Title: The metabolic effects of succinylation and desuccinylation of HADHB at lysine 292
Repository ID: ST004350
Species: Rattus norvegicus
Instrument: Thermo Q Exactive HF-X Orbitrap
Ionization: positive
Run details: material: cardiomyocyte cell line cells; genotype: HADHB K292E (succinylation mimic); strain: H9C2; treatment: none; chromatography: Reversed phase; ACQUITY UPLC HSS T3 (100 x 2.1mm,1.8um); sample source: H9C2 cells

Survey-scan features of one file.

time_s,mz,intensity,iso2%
432,370.296,1.3e6,-
432,322.296,1.1e6,-
433,595.382,9.7e6,-
433,611.354,5.2e6,-
433,441.324,4.5e6,-
433,655.383,3.9e6,-
433,904.699,3.1e6,36
433,485.346,2.9e6,-
433,419.277,2.8e6,-
433,397.294,2.0e6,-
433,284.294,1.8e6,-
433,371.277,1.6e6,-
433,435.251,1.2e6,-
433,121.065,9.4e5,-
433,567.328,6.5e6,-
433,523.301,4.8e6,-
433,530.409,2.1e6,-
433,574.434,1.5e6,-
433,315.179,1.2e6,-
433,909.640,1.1e6,-
434,486.387,2.4e6,-
434,866.624,1.3e6,-
435,417.376,9.1e5,-
436,860.671,4.4e6,20
436,419.261,2.1e6,-
436,746.556,1.6e6,-
436,865.627,2.1e6,-
438,881.591,8.7e5,-
439,821.599,4.4e6,13
439,759.567,2.2e6,-
439,746.567,1.6e6,-
439,837.563,1.4e6,-
439,816.642,8.2e6,16
439,820.601,1.8e6,-
439,419.277,9.4e5,-
439,394.318,8.9e5,-
440,776.567,3.8e6,-
440,516.391,1.5e6,-
440,472.363,1.2e6,-
440,560.414,1.1e6,-
440,486.381,9.1e5,-
440,774.608,8.8e5,-
441,693.475,3.9e6,-
441,709.449,2.9e6,-
441,737.498,1.9e6,-
441,753.481,1.4e6,-
442,649.452,7.3e6,-
442,665.421,4.5e6,17
442,628.501,1.2e6,-
442,621.398,6.8e6,17
442,570.460,1.3e6,-
443,540.449,5.1e6,-
443,495.387,3.0e6,-
443,584.476,2.4e6,-
443,526.430,2.1e6,-
443,539.417,1.0e6,-
443,128.101,1.0e6,-
444,496.420,5.3e6,-
444,336.311,3.4e6,-
444,341.265,2.6e6,-
444,482.403,2.4e6,-
444,357.239,1.5e6,-
445,445.291,1.1e7,-
445,401.263,5.9e6,9
445,451.362,5.7e6,-
445,452.397,5.3e6,-
445,408.368,3.4e6,-
445,319.283,3.0e6,-
445,394.353,1.2e6,-
445,112.896,1.0e6,-
445,83.061,6.7e6,-
445,438.378,2.6e6,-
445,113.071,1.2e6,-
446,503.348,1.9e6,-
447,777.567,3.5e6,-
447,455.375,1.3e6,-
448,772.611,5.7e6,-
448,732.555,4.4e6,-
448,793.540,1.6e6,-
451,834.608,1.7e6,-
451,795.538,1.1e6,-
451,750.523,9.3e5,-
452,728.592,9.4e6,11
452,124.087,9.4e6,-
452,747.564,3.3e6,-
452,790.588,3.3e6,18
452,751.518,2.5e6,-
452,767.495,1.7e6,-
453,723.467,2.6e6,19
453,708.495,1.7e6,-
454,663.463,8.7e6,10
454,679.440,3.9e6,15
454,591.386,1.1e7,13
454,635.416,6.3e6,14
454,642.518,1.3e6,-
454,584.473,1.2e6,-
455,598.490,2.8e6,-
455,509.402,1.3e6,-
456,547.359,9.6e6,11
456,554.460,3.5e6,-
457,733.547,1.0e7,12
457,503.335,3.5e6,-
457,540.449,2.4e6,-
457,749.521,2.3e6,-
457,605.425,1.9e6,-
458,561.398,5.3e6,6
458,510.436,2.4e6,-
458,465.379,1.5e6,-
459,517.369,8.9e6,8
459,496.419,2.5e6,-
459,577.367,1.6e6,-
460,380.337,7.0e6,-
460,443.336,5.5e6,3
460,385.294,5.1e6,4
460,363.309,4.2e6,-
460,452.396,2.6e6,-
460,408.368,1.8e6,-
460,401.263,1.4e6,-
460,421.351,1.0e6,-
460,124.087,1.1e7,-
460,429.318,9.3e6,4
460,438.378,6.5e6,4
460,407.338,2.9e6,6
460,489.318,2.9e6,-
460,445.289,1.9e6,12
460,451.364,1.2e6,-
460,459.307,9.3e5,-
461,445.407,2.2e6,7
462,962.736,8.7e5,19
465,848.629,1.6e6,15
465,401.287,1.2e6,-
466,804.602,4.1e6,-
466,83.061,2.8e6,-
466,809.558,1.7e6,-
466,825.531,1.2e6,-
467,765.534,3.6e6,-
467,703.574,2.7e6,-
467,781.500,1.7e6,-
467,721.507,6.4e6,11
467,737.476,3.1e6,17
467,918.706,1.3e6,-
468,693.456,4.5e6,17
468,700.559,1.2e6,-
468,744.585,9.0e5,-
469,677.476,1.1e7,10
469,656.528,2.4e6,-
469,875.679,9.7e5,-
470,649.425,8.1e6,15
470,605.401,1.1e7,13
470,612.508,4.1e6,-
470,598.489,2.4e6,-
470,642.517,1.2e6,-
470,702.537,9.1e5,-
471,124.087,8.9e6,-
471,83.061,2.7e6,-
471,874.679,1.9e6,21
473,575.413,9.0e6,7
473,619.441,3.6e6,-
473,591.386,1.8e6,-
473,635.408,9.1e5,-
473,568.477,2.3e6,-
473,879.642,2.2e6,17
473,547.359,2.0e6,-
473,554.460,1.6e6,-
473,499.358,1.1e6,-
474,561.377,8.1e6,14
475,487.361,6.3e6,6
476,524.453,1.8e6,-
476,510.435,1.1e6,-
476,479.392,9.9e5,-
476,457.348,9.5e5,-
477,517.349,3.8e6,10
477,443.336,1.1e6,-
478,413.325,8.9e5,-
479,851.582,9.0e5,28
479,835.605,2.9e6,17
481,906.673,9.3e5,31
482,862.641,2.2e6,18
482,839.546,1.6e6,20
482,867.598,1.1e6,-
483,818.624,4.7e6,15
483,823.574,3.0e6,-
483,830.660,2.6e6,15
483,795.527,2.4e6,-
484,774.596,1.1e7,12
484,779.549,6.0e6,15
485,751.496,3.9e6,17
485,786.624,3.8e6,-
486,707.466,6.0e6,15
487,714.570,1.4e6,-
487,700.558,9.6e5,-
488,663.444,9.4e6,17
488,83.061,2.9e6,-
488,670.545,2.8e6,-
488,656.527,1.7e6,-
489,97.076,5.9e6,-
489,85.077,1.6e6,-
489,791.580,4.9e6,14
489,808.574,1.2e6,-
492,626.519,1.4e6,-
